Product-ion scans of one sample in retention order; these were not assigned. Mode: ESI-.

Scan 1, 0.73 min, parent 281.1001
- very strong (over 50%): 96.9621 129.0540
- medium (5 to 20%): 61.9897 79.9561 85.0647 150.0296 151.0381 165.0481 199.1705 241.0826

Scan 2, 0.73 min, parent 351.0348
- very strong (over 50%): 351.0332
- strong (20 to 50%): 255.2321
- medium (5 to 20%): 59.0149 79.9573 96.9607 129.0524 157.1198 236.1102 281.2433 287.0700

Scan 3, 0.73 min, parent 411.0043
- very strong (over 50%): 353.0448 375.0316
- medium (5 to 20%): 375.2303 375.2466
- weak (up to 5%): 125.0643 156.9842 245.0983 271.0630 273.0887 279.2227

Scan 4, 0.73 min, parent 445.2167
- very strong (over 50%): 236.1037 353.0501 371.0638 375.0398
- strong (20 to 50%): 59.0127 221.1547 360.2119 372.0579 411.2350
- medium (5 to 20%): 129.0524

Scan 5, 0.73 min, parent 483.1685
- very strong (over 50%): 483.1691
- weak (up to 5%): 79.9636 80.9618 146.9715 157.1233 204.9789 236.1016 375.0234 403.2077 445.0863

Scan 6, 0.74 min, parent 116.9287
- very strong (over 50%): 99.9274

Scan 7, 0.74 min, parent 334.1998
- very strong (over 50%): 74.0026 74.0098 205.1560 277.1790 334.1964
- strong (20 to 50%): 59.0159 61.9886 71.9906 80.9644 93.0317

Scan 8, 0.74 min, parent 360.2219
- very strong (over 50%): 334.2041 360.2253
- strong (20 to 50%): 59.0127 180.0392
- medium (5 to 20%): 124.0012 180.0279

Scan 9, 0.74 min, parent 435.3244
- very strong (over 50%): 129.0540 157.1268 255.2322
- strong (20 to 50%): 375.0289
- medium (5 to 20%): 283.2617 351.0438 360.2066 375.2384 376.0391
- weak (up to 5%): 61.9863

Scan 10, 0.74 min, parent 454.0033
- very strong (over 50%): 353.0528
- strong (20 to 50%): 129.0540 255.2299
- medium (5 to 20%): 61.9852 157.1180 354.0435 369.0366 375.0289 376.0309 390.9970

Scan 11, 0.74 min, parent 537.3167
- very strong (over 50%): 353.0369 449.3385 493.3187
- strong (20 to 50%): 157.1145 353.0554 371.0395 371.0557 375.0289 436.2433 493.3405

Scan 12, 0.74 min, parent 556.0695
- very strong (over 50%): 353.0528
- strong (20 to 50%): 475.9933
- medium (5 to 20%): 61.9886 180.0392 261.1498 262.1499 351.2702 351.9526 354.0356 536.0057

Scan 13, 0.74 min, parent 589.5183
- very strong (over 50%): 283.2664 353.0475
- strong (20 to 50%): 157.1268
- medium (5 to 20%): 61.9863 371.0422 555.9871 556.3682

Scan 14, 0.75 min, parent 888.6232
- very strong (over 50%): 129.0571 888.6208
- strong (20 to 50%): 716.5172 716.5511 744.5555
- medium (5 to 20%): 116.9202 157.1198 281.2409 589.5174 589.5378

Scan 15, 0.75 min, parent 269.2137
- very strong (over 50%): 79.9598 89.0302 116.9262
- strong (20 to 50%): 59.0084 61.9886 96.9607 115.0392 139.1123 149.0245 171.1362

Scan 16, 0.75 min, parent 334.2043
- very strong (over 50%): 334.2067
- strong (20 to 50%): 74.0086 75.0129 79.9586 269.2546
- medium (5 to 20%): 61.9874 80.9618 96.9565 182.0357 193.0491

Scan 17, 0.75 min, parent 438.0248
- very strong (over 50%): 353.0475
- strong (20 to 50%): 375.0289
- medium (5 to 20%): 129.0524 157.1251 255.2344 354.0515

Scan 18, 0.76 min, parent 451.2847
- very strong (over 50%): 353.0448
- strong (20 to 50%): 129.0508 157.1233 255.2277 299.1603 375.0316 391.0025
- medium (5 to 20%): 59.0138 61.9863 256.2321

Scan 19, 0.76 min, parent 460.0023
- very strong (over 50%): 129.0508 375.0343
- strong (20 to 50%): 146.9613 353.0501
- medium (5 to 20%): 157.1216 354.0515 376.0337

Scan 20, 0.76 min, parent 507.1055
- very strong (over 50%): 355.0701
- strong (20 to 50%): 377.0316
- medium (5 to 20%): 44.9973 61.9897 129.0524 146.9630 157.1198 356.0451 371.0476 371.0666

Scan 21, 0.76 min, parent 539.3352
- very strong (over 50%): 293.1754
- medium (5 to 20%): 129.0524 146.9630 236.0994 255.2254 277.1744 353.0501 354.0515 371.0449 375.0262

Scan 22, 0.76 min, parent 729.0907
- very strong (over 50%): 293.1658 353.0396
- strong (20 to 50%): 282.2433 354.0488 371.0666 375.0262 388.2511

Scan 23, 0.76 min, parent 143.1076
- very strong (over 50%): 70.9926

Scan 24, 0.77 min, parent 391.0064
- very strong (over 50%): 391.0053
- strong (20 to 50%): 59.0116 61.9897 271.0769 355.0569 375.0262
- medium (5 to 20%): 61.0221 129.0572 146.9681 192.0508

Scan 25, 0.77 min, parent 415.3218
- very strong (over 50%): 93.0358 263.0266 353.0343 353.0607 355.0490 375.0371 411.2464
- strong (20 to 50%): 61.9908 79.9548 96.9607

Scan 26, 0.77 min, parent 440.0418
- very strong (over 50%): 355.0622
- medium (5 to 20%): 262.0339 353.0528 356.0584 356.0743 415.2082 415.3084 416.3199

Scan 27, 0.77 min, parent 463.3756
- very strong (over 50%): 283.2641
- strong (20 to 50%): 157.1198 355.0596 463.3802
- medium (5 to 20%): 59.0159 129.0540 152.9993 281.2480 311.1777 415.3227

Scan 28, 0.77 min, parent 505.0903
- very strong (over 50%): 375.0289
- strong (20 to 50%): 283.2570 353.0555
- medium (5 to 20%): 116.9308 129.0572 146.9732 157.1251 355.0702 376.0310 463.3681

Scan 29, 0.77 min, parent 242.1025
- very strong (over 50%): 61.9908
- strong (20 to 50%): 147.0414 162.0580
- medium (5 to 20%): 147.0277

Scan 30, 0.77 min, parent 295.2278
- very strong (over 50%): 59.0127 157.1233
- strong (20 to 50%): 96.9649 222.1463
- medium (5 to 20%): 61.9930 79.9561 98.9564 115.0347 129.0524 158.1218

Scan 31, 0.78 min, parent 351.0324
- very strong (over 50%): 351.0280
- medium (5 to 20%): 79.9586 96.9579 129.0556 157.1251 255.2277 287.0724
- weak (up to 5%): 171.1325 171.1436 309.1831

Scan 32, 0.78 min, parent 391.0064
- very strong (over 50%): 59.0159 255.2322 351.0307 391.0026
- strong (20 to 50%): 61.9886 129.0524
- medium (5 to 20%): 60.0197 96.9607 146.9698 157.1198

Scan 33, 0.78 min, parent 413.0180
- very strong (over 50%): 353.0449 355.0728 375.0289
- strong (20 to 50%): 377.0207
- medium (5 to 20%): 96.9552 115.0769 129.0460 157.1198 281.2527 351.0201

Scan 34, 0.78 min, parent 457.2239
- very strong (over 50%): 372.0688
- strong (20 to 50%): 355.0675 372.0417 373.0614
- medium (5 to 20%): 100.9342 111.0816 299.1530 356.0638 375.0289 413.1949

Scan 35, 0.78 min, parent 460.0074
- very strong (over 50%): 129.0572 372.0552 375.0262
- strong (20 to 50%): 146.9596 180.0336 353.0238 356.0638 372.0796 373.0533 457.3115

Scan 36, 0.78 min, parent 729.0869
- very strong (over 50%): 353.0475
- strong (20 to 50%): 729.0894
- medium (5 to 20%): 129.0540 325.1751 351.0359 353.0026 354.0594 375.0289

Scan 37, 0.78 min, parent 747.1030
- very strong (over 50%): 353.0502 747.1075
- medium (5 to 20%): 255.2345 281.2551 327.2282 328.2330 328.2483 371.0504 371.0693 673.5256

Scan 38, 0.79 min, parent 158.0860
- very strong (over 50%): 128.0519 130.0632
- medium (5 to 20%): 115.0437 129.0604
- weak (up to 5%): 42.0016 61.9886 116.0542 123.8995 156.0420

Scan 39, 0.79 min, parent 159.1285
- very strong (over 50%): 59.0127 84.9416 99.9288 116.9293 130.0680 131.0715
- strong (20 to 50%): 59.0181 128.0439 129.0572 130.0584

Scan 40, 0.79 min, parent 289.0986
- very strong (over 50%): 59.0170 74.0038 137.0238 171.0627
- strong (20 to 50%): 61.9864 128.0519 157.1145 186.9560

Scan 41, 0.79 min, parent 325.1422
- very strong (over 50%): 129.0556 183.0077
- strong (20 to 50%): 41.9970 59.0116 61.9841 157.1233 170.0076 171.0627 178.1026 282.1206

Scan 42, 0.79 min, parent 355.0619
- very strong (over 50%): 355.0622
- strong (20 to 50%): 262.0293
- medium (5 to 20%): 79.9573 157.1251 261.0250
- weak (up to 5%): 81.9510 93.0372 197.0682 273.0934 338.0632

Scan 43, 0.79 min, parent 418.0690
- very strong (over 50%): 59.0127 262.0362 355.0648
- medium (5 to 20%): 60.0165 61.9852 74.0086 157.1216 192.0547 261.0204 356.0691

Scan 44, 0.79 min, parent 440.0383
- very strong (over 50%): 355.0596
- medium (5 to 20%): 59.0170 262.0339 377.0207
- weak (up to 5%): 61.9886 353.0475 356.0743

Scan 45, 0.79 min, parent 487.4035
- very strong (over 50%): 157.1216
- strong (20 to 50%): 129.0540
- medium (5 to 20%): 355.0516

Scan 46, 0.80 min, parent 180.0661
- very strong (over 50%): 79.9561

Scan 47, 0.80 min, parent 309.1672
- very strong (over 50%): 129.0556
- medium (5 to 20%): 96.9621 99.0095 309.1682
- weak (up to 5%): 152.0865 157.1321 209.1543 297.1490

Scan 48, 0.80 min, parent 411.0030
- very strong (over 50%): 353.0475 375.0262
- medium (5 to 20%): 271.0746 311.0662 351.0254 354.0515

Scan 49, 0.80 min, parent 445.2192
- very strong (over 50%): 221.1568 236.1059 353.0370
- strong (20 to 50%): 59.0159 129.0556 275.1685 293.1779 375.0262 445.2227
- medium (5 to 20%): 71.0127

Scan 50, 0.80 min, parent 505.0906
- very strong (over 50%): 353.0475 375.0289
- medium (5 to 20%): 353.0713 371.0504 373.8543 376.0392 445.0834

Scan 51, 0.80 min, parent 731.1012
- very strong (over 50%): 353.0502 731.1016
- strong (20 to 50%): 355.0622 371.0612
- medium (5 to 20%): 61.9875 255.2277 354.0462 355.0410 375.0126 376.0392

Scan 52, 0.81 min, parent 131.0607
- very strong (over 50%): 100.9314
- strong (20 to 50%): 41.9961 61.9886 80.9164 86.9412 99.9260 100.9399

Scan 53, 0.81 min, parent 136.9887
- very strong (over 50%): 79.9561 93.0345
- medium (5 to 20%): 42.0016 64.9685 65.0388 76.9715 99.9274
- weak (up to 5%): 41.0023 65.9976 92.0194

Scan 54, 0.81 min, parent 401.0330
- very strong (over 50%): 329.0508
- strong (20 to 50%): 283.2665
- medium (5 to 20%): 59.0138 61.9864 79.9548 80.9644 96.9580 146.9681 169.1001 262.0363

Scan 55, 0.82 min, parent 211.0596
- very strong (over 50%): 129.0620
- strong (20 to 50%): 59.0160 61.9908 68.9965 101.0642 107.0143 135.0130

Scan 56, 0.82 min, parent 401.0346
- very strong (over 50%): 329.0432 351.0387
- strong (20 to 50%): 129.0492 255.2345
- medium (5 to 20%): 61.9864 79.9574 80.9619 96.9566 146.9681 169.0946

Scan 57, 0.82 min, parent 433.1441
- very strong (over 50%): 129.0524
- strong (20 to 50%): 375.0345 415.3286
- medium (5 to 20%): 59.0106 146.9647 209.1218 281.0973 329.0457 376.0284
- weak (up to 5%): 61.9864

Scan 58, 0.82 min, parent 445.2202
- very strong (over 50%): 129.0524 221.1569 236.1038
- strong (20 to 50%): 59.0116 220.1467 221.1422 236.1233 281.1044 371.0532 375.0263

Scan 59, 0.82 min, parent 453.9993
- very strong (over 50%): 353.0397
- medium (5 to 20%): 129.0540 157.1234 220.1571 221.1443 221.1548 236.1038 354.0490 371.0505 390.9971

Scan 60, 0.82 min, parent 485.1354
- very strong (over 50%): 192.0489
- medium (5 to 20%): 61.9842 74.0062 129.0572 193.0667 255.2323 289.1021 344.0941 353.0397 354.0490

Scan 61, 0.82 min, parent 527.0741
- very strong (over 50%): 375.0372
- medium (5 to 20%): 129.0540 192.0431 376.0229 376.0393 485.1729

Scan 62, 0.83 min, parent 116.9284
- very strong (over 50%): 99.9302
- medium (5 to 20%): 116.9323

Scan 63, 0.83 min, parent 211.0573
- very strong (over 50%): 129.0555
- strong (20 to 50%): 59.0138
- medium (5 to 20%): 68.9965 79.0215 79.9573 107.0157 109.0267

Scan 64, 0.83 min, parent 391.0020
- very strong (over 50%): 353.0501 390.9997
- strong (20 to 50%): 74.0086 375.0289
- medium (5 to 20%): 59.0116 61.9886 96.9565 129.0571 243.0809 375.2466

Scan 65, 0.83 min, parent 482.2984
- very strong (over 50%): 482.3016
- strong (20 to 50%): 353.0527 375.0262 390.9997
- medium (5 to 20%): 61.9863 80.9606 192.0527 195.1437 289.0876 391.0108

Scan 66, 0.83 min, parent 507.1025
- very strong (over 50%): 355.0621
- medium (5 to 20%): 376.0282 377.0234 482.2738 482.2985 483.1660
- weak (up to 5%): 59.0127 129.0508 146.9613 262.0270

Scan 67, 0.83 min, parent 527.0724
- very strong (over 50%): 375.0289
- strong (20 to 50%): 355.0595
- medium (5 to 20%): 353.0475 376.0146 376.0364
- weak (up to 5%): 373.8597 373.8842 377.0043 377.0207 453.2070

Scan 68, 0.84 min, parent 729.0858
- very strong (over 50%): 353.0448
- strong (20 to 50%): 375.0316 729.0779
- medium (5 to 20%): 354.0567
- weak (up to 5%): 351.9474 527.3001

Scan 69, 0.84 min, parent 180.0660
- very strong (over 50%): 79.9548
- medium (5 to 20%): 148.0432
- weak (up to 5%): 42.0016 61.9874 63.9633 77.0393 88.0254 92.0477 105.0264 121.0321

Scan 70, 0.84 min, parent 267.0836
- very strong (over 50%): 79.9561
- strong (20 to 50%): 96.9621
- medium (5 to 20%): 61.9841 98.9549 115.0091 115.0362 116.0754 119.0477 129.0492 148.0329

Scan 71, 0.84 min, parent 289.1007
- very strong (over 50%): 74.0086
- strong (20 to 50%): 129.0555
- medium (5 to 20%): 59.0149 61.9886 79.9548 96.9593 119.0477 157.1286 171.0627

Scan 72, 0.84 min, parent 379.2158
- very strong (over 50%): 96.9607 283.2617
- strong (20 to 50%): 299.2527
- medium (5 to 20%): 59.0105 61.9897 79.9586 98.9521 120.0140 129.0571 146.9613

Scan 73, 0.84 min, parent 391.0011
- very strong (over 50%): 390.9969
- strong (20 to 50%): 59.0181 129.0571 146.9630
- medium (5 to 20%): 61.9886 74.0086 96.9621 192.0508 283.2617 379.2202

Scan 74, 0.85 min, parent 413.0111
- very strong (over 50%): 353.0554 355.0621
- strong (20 to 50%): 375.0234 377.0370
- medium (5 to 20%): 79.9611 129.0555 262.0293 356.0690 367.2976 391.0053

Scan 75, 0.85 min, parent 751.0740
- very strong (over 50%): 375.0262 751.0685
- strong (20 to 50%): 355.0542
- medium (5 to 20%): 94.9265 129.0508 130.0551 305.2449 353.0527 372.0551 376.0282

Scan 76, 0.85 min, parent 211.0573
- very strong (over 50%): 129.0555
- strong (20 to 50%): 107.0128
- medium (5 to 20%): 59.0127 68.9930 71.9918 78.9591 79.0165 79.9548 83.0102 119.0109

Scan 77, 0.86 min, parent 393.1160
- very strong (over 50%): 61.9897 96.9593 241.0695 271.0815 375.0125
- strong (20 to 50%): 59.0159 74.0050 115.0377 129.0540 192.0410

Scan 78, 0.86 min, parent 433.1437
- very strong (over 50%): 129.0555 375.0289
- strong (20 to 50%): 209.1116 281.0972 415.3255
- medium (5 to 20%): 153.0480 192.0547
- weak (up to 5%): 59.0138 61.9852 112.9882

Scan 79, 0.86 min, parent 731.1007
- very strong (over 50%): 353.0448
- medium (5 to 20%): 129.0571 281.1066 354.0461 355.0277 355.0595 375.0262 415.3198
- weak (up to 5%): 281.2433 353.9457

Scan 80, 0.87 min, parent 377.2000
- very strong (over 50%): 96.9579 377.1980
- strong (20 to 50%): 271.0792 297.2458 375.0207
- medium (5 to 20%): 61.9863 80.9669 129.0540 146.9647 197.0524

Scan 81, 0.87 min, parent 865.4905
- very strong (over 50%): 865.4885
- medium (5 to 20%): 119.9478 187.0097 283.2475 327.2358 353.0448 377.0234 377.0507 377.1926 791.5287

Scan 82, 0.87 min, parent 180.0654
- very strong (over 50%): 79.9573
- medium (5 to 20%): 92.0531
- weak (up to 5%): 61.9897 63.9610 148.0500

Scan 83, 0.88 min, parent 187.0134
- very strong (over 50%): 115.0196
- medium (5 to 20%): 42.9973 43.0028 57.9564 71.0127 79.9586 107.0477 148.0381
- weak (up to 5%): 58.9620 68.9953

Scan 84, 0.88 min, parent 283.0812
- very strong (over 50%): 59.0138 96.9634 129.0539 130.0615 212.0825 265.1844
- strong (20 to 50%): 41.9989 61.9841 68.9965 79.9560

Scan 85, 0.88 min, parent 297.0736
- very strong (over 50%): 220.1423 221.1567 236.1080
- strong (20 to 50%): 129.0587
- medium (5 to 20%): 183.0076 192.1150 193.1564 283.2592
- weak (up to 5%): 61.9874 123.0859

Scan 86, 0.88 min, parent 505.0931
- very strong (over 50%): 353.0500
- strong (20 to 50%): 375.0288
- medium (5 to 20%): 79.9560 93.0331 195.0436 273.0840
- weak (up to 5%): 289.0852 354.0593

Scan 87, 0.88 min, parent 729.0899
- very strong (over 50%): 353.0448 729.0892
- strong (20 to 50%): 375.0370
- weak (up to 5%): 354.0408

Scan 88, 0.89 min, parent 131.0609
- very strong (over 50%): 61.9885 99.9274 100.9356

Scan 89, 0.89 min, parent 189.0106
- very strong (over 50%): 109.0311
- strong (20 to 50%): 60.9607 79.9535 129.0523

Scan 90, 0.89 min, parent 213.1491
- very strong (over 50%): 79.9586
- strong (20 to 50%): 129.0571

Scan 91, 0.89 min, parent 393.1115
- very strong (over 50%): 93.0358 241.0673
- strong (20 to 50%): 375.0343
- medium (5 to 20%): 59.0105 61.9852 65.0387 80.9163 96.9593 127.1075 129.0459

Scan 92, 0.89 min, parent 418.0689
- very strong (over 50%): 59.0159
- strong (20 to 50%): 192.0488
- medium (5 to 20%): 60.0175 61.9863 74.0062 146.9646
- weak (up to 5%): 71.9917 129.0603 241.0739 375.0315

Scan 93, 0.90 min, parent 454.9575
- very strong (over 50%): 353.0444
- medium (5 to 20%): 354.0510 371.0580 375.0284

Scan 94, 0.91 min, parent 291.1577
- very strong (over 50%): 77.0404 79.9547 141.9924
- strong (20 to 50%): 59.0105 61.9863 72.9738 74.0061 141.1247 198.0712 222.0246

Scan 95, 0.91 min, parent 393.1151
- very strong (over 50%): 353.0470
- medium (5 to 20%): 93.0384 195.0453 241.0692 273.0883 354.0510
- weak (up to 5%): 59.0126 79.9597 289.0897

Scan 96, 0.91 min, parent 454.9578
- very strong (over 50%): 353.0497
- medium (5 to 20%): 354.0536 375.0311
- weak (up to 5%): 371.0553

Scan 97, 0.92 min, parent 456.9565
- very strong (over 50%): 353.0499
- medium (5 to 20%): 354.0565 355.0620 375.0314

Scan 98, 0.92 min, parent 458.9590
- very strong (over 50%): 129.0587 353.0526 355.0540
- medium (5 to 20%): 79.9548 80.9150 129.0890 146.9663 262.0360 375.0368 377.0314

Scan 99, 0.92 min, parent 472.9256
- very strong (over 50%): 353.0499 371.0582
- medium (5 to 20%): 355.0646 391.0023
- weak (up to 5%): 116.9277 129.0555 182.8308 236.1058 354.0460 372.0468

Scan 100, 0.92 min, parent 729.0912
- very strong (over 50%): 353.0499 729.0851
- medium (5 to 20%): 354.0433 375.0314

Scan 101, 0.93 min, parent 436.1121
- very strong (over 50%): 80.9176 93.0317 351.0304
- strong (20 to 50%): 78.9216 129.0571 134.0351 147.0055 162.8387 376.0443
- medium (5 to 20%): 77.0368

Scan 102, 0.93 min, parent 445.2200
- very strong (over 50%): 129.0523 221.1567 236.1122
- strong (20 to 50%): 78.9178
- medium (5 to 20%): 59.0116 220.1443 237.1086 275.1660 293.1704 445.2136

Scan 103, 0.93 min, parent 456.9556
- very strong (over 50%): 353.0446
- medium (5 to 20%): 354.0539 355.0461 375.0260

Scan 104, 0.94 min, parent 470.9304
- very strong (over 50%): 353.0420
- medium (5 to 20%): 354.0513 375.0232
- weak (up to 5%): 129.0571 375.0450 390.9940

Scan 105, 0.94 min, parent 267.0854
- very strong (over 50%): 80.9138 96.9676 115.0377 129.0508 198.0656 241.0783
- strong (20 to 50%): 61.9830 78.9179 98.9466 108.0167

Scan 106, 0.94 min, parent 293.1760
- very strong (over 50%): 220.1466 221.1547
- strong (20 to 50%): 236.1037
- medium (5 to 20%): 192.1151
- weak (up to 5%): 205.1218 218.0957

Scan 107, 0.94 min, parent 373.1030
- very strong (over 50%): 78.9179 220.1445 221.1526 236.1124
- medium (5 to 20%): 59.0159 93.0399 156.9948 158.9923 177.1026 192.1170

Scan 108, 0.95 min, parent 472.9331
- very strong (over 50%): 353.0448
- strong (20 to 50%): 371.0503
- medium (5 to 20%): 354.0462 355.0516 391.0025
- weak (up to 5%): 129.0508 372.0606

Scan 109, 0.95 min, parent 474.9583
- very strong (over 50%): 371.0557
- strong (20 to 50%): 353.0501 355.0648
- medium (5 to 20%): 241.0761 356.0637 372.0660 373.0397 375.0289 474.9546
- weak (up to 5%): 156.9965

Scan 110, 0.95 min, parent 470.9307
- very strong (over 50%): 353.0475
- strong (20 to 50%): 351.0280
- medium (5 to 20%): 391.0053
- weak (up to 5%): 180.8225 352.0449 354.0594 375.0289

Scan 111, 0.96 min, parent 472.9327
- very strong (over 50%): 353.0475 371.0557
- medium (5 to 20%): 355.0569 391.0192
- weak (up to 5%): 165.8886 182.8271 236.1124 354.0541

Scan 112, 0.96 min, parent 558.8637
- very strong (over 50%): 353.0475
- strong (20 to 50%): 375.0316
- medium (5 to 20%): 129.0556 182.8309 354.0409 355.0516 371.0612 454.9467 454.9736 456.9629

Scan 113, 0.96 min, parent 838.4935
- very strong (over 50%): 744.5363
- strong (20 to 50%): 742.5363 745.5642
- medium (5 to 20%): 78.9179 253.2225 281.2456 353.0475 375.0398 454.9377 838.4816

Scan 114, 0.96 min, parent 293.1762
- very strong (over 50%): 220.1464 221.1546
- strong (20 to 50%): 236.1036
- medium (5 to 20%): 192.1149
- weak (up to 5%): 71.0139

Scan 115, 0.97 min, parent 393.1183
- very strong (over 50%): 220.1464 221.1566
- strong (20 to 50%): 236.1057 241.0716
- medium (5 to 20%): 177.0894 192.1130 205.1277
- weak (up to 5%): 59.0191 78.9191 129.0555

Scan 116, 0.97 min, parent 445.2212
- very strong (over 50%): 221.1546 236.1057
- strong (20 to 50%): 129.0555 220.1527
- medium (5 to 20%): 59.0137 71.0115 78.9203 182.8213 222.1650 293.1728

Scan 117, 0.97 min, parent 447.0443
- very strong (over 50%): 80.9150 221.1587
- strong (20 to 50%): 78.9216 129.0587 220.1402 236.1014 237.1065 275.1614 388.0876 445.2224

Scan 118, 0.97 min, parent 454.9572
- very strong (over 50%): 353.0473
- medium (5 to 20%): 354.0539 375.0259

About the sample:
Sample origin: Homo sapiens
Mass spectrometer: ABI Sciex 6600 TripleTOF
Preparation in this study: Cells washed with PBS, extracted with cold methanol/acetonitrile (1:1), dried, redissolved in acetonitrile/water; HILIC (BEH Amide) with ammonium acetate/hydroxide and acetonitrile gradient; AB Sciex 6600 TripleTOF, positive and negative modes.
Strain: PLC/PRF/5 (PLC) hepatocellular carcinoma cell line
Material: Cultured cells
Genotype: circLARP2 knockout
Sample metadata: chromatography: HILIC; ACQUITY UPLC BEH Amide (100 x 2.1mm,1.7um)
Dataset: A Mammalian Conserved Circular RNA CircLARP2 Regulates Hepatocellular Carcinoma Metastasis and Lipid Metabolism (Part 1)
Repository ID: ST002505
